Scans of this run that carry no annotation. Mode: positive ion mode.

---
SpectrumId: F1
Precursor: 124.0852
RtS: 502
mz_values: [124.0858, 83.0567, 84.0721, 105.0118]
intensity_values: [100, 5, 3, 2]

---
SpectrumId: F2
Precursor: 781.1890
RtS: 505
mz_values: [781.1872, 371.1015, 299.0618, 355.0665, 223.0632, 373.1067, 372.1105, 356.0674, 169.0407, 286.0121]
intensity_values: [100, 25, 19, 12, 12, 9, 8, 7, 7, 7]

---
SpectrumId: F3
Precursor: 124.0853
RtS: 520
mz_values: [124.0857, 107.0577]
intensity_values: [100, 3]

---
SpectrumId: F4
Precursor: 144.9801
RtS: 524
mz_values: [121.9655, 123.9681, 144.9804, 122.9698, 131.9587, 123.9491, 104.0461, 133.9561]
intensity_values: [100, 21, 20, 10, 10, 7, 6, 5]

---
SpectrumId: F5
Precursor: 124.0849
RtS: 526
mz_values: [124.0853, 107.0570, 106.0637]
intensity_values: [100, 3, 1]

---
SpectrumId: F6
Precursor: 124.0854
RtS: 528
mz_values: [124.0858, 83.0633, 84.0546, 107.0600, 80.0481]
intensity_values: [100, 4, 3, 2, 1]

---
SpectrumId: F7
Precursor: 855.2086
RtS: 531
mz_values: [855.2057, 371.1019, 356.0733, 355.0674, 300.0547, 225.0411, 299.0597, 285.0050, 445.1219, 373.1005]
intensity_values: [100, 58, 32, 31, 25, 24, 23, 20, 18, 16]

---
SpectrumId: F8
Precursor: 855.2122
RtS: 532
mz_values: [855.2066, 371.0992, 372.0947, 299.0603, 447.1157, 355.0703, 373.1000, 285.0155, 297.0873, 445.1191]
intensity_values: [100, 41, 23, 21, 19, 18, 18, 15, 15, 14]

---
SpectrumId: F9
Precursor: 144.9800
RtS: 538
mz_values: [121.9626, 131.9604, 104.0466, 123.9599, 85.0369, 80.9384]
intensity_values: [100, 28, 14, 13, 9, 5]

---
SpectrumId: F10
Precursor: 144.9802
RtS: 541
mz_values: [121.9658, 144.9770, 123.9191, 104.0458, 131.9564, 133.9573, 85.0523]
intensity_values: [100, 30, 13, 6, 5, 5, 4]

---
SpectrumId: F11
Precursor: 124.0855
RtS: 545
mz_values: [124.0846, 83.0594, 107.0672]
intensity_values: [100, 15, 3]

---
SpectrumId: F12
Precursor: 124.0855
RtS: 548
mz_values: [124.0851, 107.0780, 107.0595, 83.0592]
intensity_values: [100, 4, 3, 3]

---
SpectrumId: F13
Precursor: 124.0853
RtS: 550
mz_values: [124.0858, 107.0591, 83.0624, 84.0550]
intensity_values: [100, 4, 3, 2]

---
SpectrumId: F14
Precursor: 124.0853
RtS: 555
mz_values: [124.0854, 107.0613]
intensity_values: [100, 5]

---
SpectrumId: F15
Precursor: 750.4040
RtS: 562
mz_values: [709.3768, 711.3757, 710.3853, 712.3884, 693.3555, 655.3114, 696.3451, 695.3586, 409.2278, 694.3553]
intensity_values: [100, 60, 51, 28, 14, 8, 6, 6, 6, 6]

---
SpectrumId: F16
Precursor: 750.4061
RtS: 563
mz_values: [709.3815, 711.3775, 710.3815, 712.3824, 693.3459, 694.3477, 219.0914, 695.3734, 147.1153, 331.1447]
intensity_values: [100, 52, 46, 19, 12, 11, 8, 6, 5, 4]

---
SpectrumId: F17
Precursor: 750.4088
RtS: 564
mz_values: [709.3804, 711.3793, 710.3823, 712.3811, 693.3427, 219.0929, 694.3445, 317.0327, 191.1410, 487.1837]
intensity_values: [100, 40, 39, 20, 10, 10, 8, 6, 6, 5]

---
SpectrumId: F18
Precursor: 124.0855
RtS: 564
mz_values: [124.0847, 83.0598, 107.0662]
intensity_values: [100, 3, 2]

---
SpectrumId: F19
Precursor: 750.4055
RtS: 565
mz_values: [709.3816, 710.3816, 711.3788, 712.3760, 693.3552, 695.3446, 219.0895, 694.3574, 331.1477, 147.1133]
intensity_values: [100, 39, 37, 17, 11, 8, 7, 7, 7, 7]

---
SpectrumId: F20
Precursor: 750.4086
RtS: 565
mz_values: [709.3806, 711.3790, 710.3820, 712.3826, 693.3489, 695.3416, 331.1451, 473.1587, 653.3167]
intensity_values: [100, 42, 32, 19, 9, 6, 5, 5, 4]

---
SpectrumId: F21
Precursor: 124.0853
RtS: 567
mz_values: [124.0845, 83.0583, 84.0427, 107.0558]
intensity_values: [100, 3, 2, 2]

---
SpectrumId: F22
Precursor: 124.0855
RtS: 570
mz_values: [124.0861, 83.0599, 108.0529]
intensity_values: [100, 18, 5]

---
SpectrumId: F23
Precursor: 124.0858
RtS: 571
mz_values: [124.0846, 83.0610, 113.9615]
intensity_values: [100, 10, 5]

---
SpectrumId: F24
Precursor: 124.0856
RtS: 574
mz_values: [124.0876, 83.0589, 107.0571, 97.0824]
intensity_values: [100, 8, 4, 3]

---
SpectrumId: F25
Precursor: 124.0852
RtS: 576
mz_values: [124.0866, 83.0587, 108.0499, 84.0549]
intensity_values: [100, 11, 3, 3]

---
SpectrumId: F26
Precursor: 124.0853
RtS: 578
mz_values: [124.0854, 123.0916, 123.0716, 124.0459]
intensity_values: [100, 30, 7, 5]

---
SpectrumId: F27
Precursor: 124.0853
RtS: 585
mz_values: [124.0849, 83.0573]
intensity_values: [100, 5]

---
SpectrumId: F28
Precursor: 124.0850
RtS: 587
mz_values: [124.0857, 84.0571, 107.0624]
intensity_values: [100, 5, 3]

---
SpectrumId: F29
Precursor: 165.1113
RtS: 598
mz_values: [165.1115, 124.0870, 83.0596, 82.9404, 163.0884, 125.0915, 148.0836, 125.0646]
intensity_values: [100, 28, 22, 10, 9, 6, 6, 5]

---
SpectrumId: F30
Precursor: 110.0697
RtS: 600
mz_values: [110.0684, 77.9966, 86.9998, 93.0665]
intensity_values: [100, 13, 6, 6]

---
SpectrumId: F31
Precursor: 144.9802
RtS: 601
mz_values: [121.9640, 123.9608, 144.9803, 131.9583, 133.9572, 122.9631, 85.0369]
intensity_values: [100, 24, 23, 11, 7, 6, 5]

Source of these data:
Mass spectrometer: maXis
Method: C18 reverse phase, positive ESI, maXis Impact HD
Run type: blank
Title: HMP cultures full set
